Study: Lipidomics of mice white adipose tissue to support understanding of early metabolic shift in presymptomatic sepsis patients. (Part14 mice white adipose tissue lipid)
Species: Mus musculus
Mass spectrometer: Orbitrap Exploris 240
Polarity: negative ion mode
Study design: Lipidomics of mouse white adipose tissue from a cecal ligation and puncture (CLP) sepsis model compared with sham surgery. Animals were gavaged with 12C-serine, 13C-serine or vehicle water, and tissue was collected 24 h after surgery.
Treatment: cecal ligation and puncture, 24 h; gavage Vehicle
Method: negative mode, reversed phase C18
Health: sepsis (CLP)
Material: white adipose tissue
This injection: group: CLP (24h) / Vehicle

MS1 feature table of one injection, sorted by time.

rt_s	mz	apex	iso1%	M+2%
237	783.113	2.4e5	64	47
237	598.194	2.1e5	51	81
237	589.298	2.1e5	34	-
238	782.497	5.7e5	45	14
241	671.099	5.0e5	56	47
242	454.134	8.2e5	23	61
242	383.189	6.2e5	-	-
242	448.099	5.4e5	25	10
242	803.105	5.3e5	76	77
242	412.192	4.5e5	28	-
242	421.226	3.7e5	17	-
242	402.163	3.1e5	28	38
242	468.186	3.0e5	20	66
242	384.197	2.8e5	23	-
242	608.270	2.8e5	32	67
242	219.892	2.8e5	-	-
242	445.238	2.4e5	28	-
242	464.163	2.3e5	22	35
242	474.192	2.2e5	26	-
242	650.458	2.0e5	59	-
242	684.461	2.0e5	43	-
242	283.264	1.8e5	-	-
242	692.400	1.6e5	40	53
242	731.066	5.9e5	65	53
242	641.107	5.3e5	55	35
242	505.051	4.9e5	41	29
242	667.141	3.0e5	60	48
242	504.116	2.7e5	28	87
242	821.115	1.8e5	81	71
242	849.111	1.6e5	72	65
242	652.216	1.6e5	35	95
243	221.889	3.0e5	-	-
243	685.151	2.8e5	65	58
243	495.221	1.9e5	-	-
244	721.126	4.0e5	59	83
244	784.069	2.7e5	68	50
244	748.146	2.5e5	76	49
244	725.121	1.8e5	-	-
245	588.403	3.8e5	31	16
245	731.154	2.2e5	71	50
